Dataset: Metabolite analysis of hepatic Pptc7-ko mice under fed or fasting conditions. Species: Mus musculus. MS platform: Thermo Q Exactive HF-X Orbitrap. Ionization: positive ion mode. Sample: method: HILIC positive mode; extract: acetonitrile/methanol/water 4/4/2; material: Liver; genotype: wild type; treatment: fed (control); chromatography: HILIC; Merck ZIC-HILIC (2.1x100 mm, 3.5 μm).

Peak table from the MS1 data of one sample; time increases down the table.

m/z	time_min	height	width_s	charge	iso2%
414.358	7.79	6.3e5	2	-	-
412.342	7.79	6.0e5	3	1	-
708.512	7.79	4.7e5	7	-	-
224.125	7.79	4.3e5	8	-	-
414.321	7.79	3.8e5	3	-	-
188.054	7.80	1.7e6	11	1	-
174.149	7.80	5.5e5	6	-	-
139.123	7.80	4.4e5	37	-	-
410.326	7.80	2.4e5	2	-	-
526.293	7.81	3.0e6	4	1	5
150.977	7.81	1.8e6	9	-	-
74.097	7.81	1.5e6	7	-	-
680.480	7.81	1.0e6	26	-	-
420.310	7.81	9.9e5	2	1	-
247.016	7.81	9.8e5	7	-	-
339.133	7.81	6.8e5	4	-	-
548.275	7.81	5.7e5	3	-	-
102.092	7.81	4.3e5	11	-	-
562.351	7.81	3.2e5	3	-	-
316.248	7.81	3.1e5	6	-	-
833.650	7.81	2.9e5	4	-	-
736.543	7.81	2.3e5	5	1	-
811.668	7.82	1.5e6	4	1	-
835.666	7.82	1.1e6	4	1	21
329.019	7.82	5.6e5	8	-	-
244.263	7.82	3.3e5	32	-	-
195.011	7.82	2.5e5	11	-	-
502.293	7.83	2.2e6	4	1	-
785.653	7.83	2.2e6	3	1	-
252.015	7.83	1.0e6	10	-	-
809.651	7.83	8.8e5	3	1	-
799.668	7.83	5.2e5	3	1	-
801.684	7.83	5.1e5	4	1	-
404.277	7.83	4.2e5	3	-	-
524.275	7.83	4.1e5	4	-	-
146.092	7.83	3.1e5	4	-	-
176.029	7.84	2.3e6	10	-	-
386.326	7.84	1.2e6	3	1	-
590.322	7.84	1.1e6	7	1	-
358.295	7.84	1.1e6	2	1	-
552.403	7.84	6.9e5	9	1	-
356.279	7.84	4.2e5	3	-	-
706.593	7.84	4.1e5	3	-	-
773.653	7.84	4.1e5	2	1	-
807.634	7.84	3.8e5	4	1	-
495.415	7.84	3.8e5	3	-	-
366.337	7.84	2.9e5	33	-	-
248.211	7.84	2.8e5	6	-	-
392.278	7.84	2.6e5	5	-	-
550.387	7.84	2.5e5	7	-	-
709.515	7.84	2.3e5	7	-	-
630.335	7.84	2.3e5	7	-	-
394.295	7.85	8.6e5	5	1	-
759.634	7.85	5.5e5	4	1	-
500.276	7.85	2.6e5	5	-	-
757.621	7.85	2.3e5	2	-	-
482.324	7.86	2.8e6	4	1	4
172.170	7.86	7.5e5	7	-	-
504.306	7.86	5.1e5	4	1	-
368.279	7.87	2.3e6	5	1	-
480.309	7.87	1.5e6	4	1	-
566.322	7.87	1.2e6	11	1	-
194.165	7.87	3.0e5	11	-	-
442.352	7.87	2.9e5	6	-	-
478.293	7.88	1.1e6	4	1	-
731.606	7.88	1.1e6	3	1	-
538.387	7.88	4.4e5	8	1	-
434.312	7.88	4.4e5	33	1	-
287.993	7.88	3.3e5	6	-	-
199.180	7.88	3.0e5	6	-	-
152.107	7.88	2.4e5	11	-	-
160.181	7.88	2.3e5	9	-	-
594.377	7.88	2.3e5	3	-	-
725.557	7.89	2.8e6	4	1	9
701.559	7.89	8.6e5	4	1	-
562.327	7.89	4.5e5	7	1	-
285.018	7.89	2.8e5	5	-	-
298.046	7.89	2.7e5	6	-	-
282.068	7.89	2.3e5	5	-	-
218.989	7.91	2.3e5	6	-	-
476.275	7.92	9.2e5	4	1	-
160.133	7.92	8.9e5	5	-	-
344.279	7.93	3.0e6	3	1	-
203.015	7.93	1.7e6	5	-	-
510.356	7.93	1.0e6	5	1	-
689.559	7.93	6.3e5	4	1	-
361.273	7.93	4.6e5	3	-	-
624.325	7.93	3.4e5	3	-	-
558.296	7.93	3.1e5	9	1	-
532.338	7.93	2.9e5	5	-	-
185.165	7.94	1.8e6	6	1	-
116.071	7.94	1.6e6	5	-	-
534.296	7.94	1.3e6	4	1	-
342.264	7.94	9.5e5	4	1	-
600.326	7.94	8.9e5	3	1	14
594.308	7.94	7.0e5	4	1	-
120.966	7.94	5.1e5	9	-	-
603.299	7.94	4.2e5	4	-	-
578.330	7.94	4.0e5	4	-	-
478.329	7.94	2.7e5	4	-	-
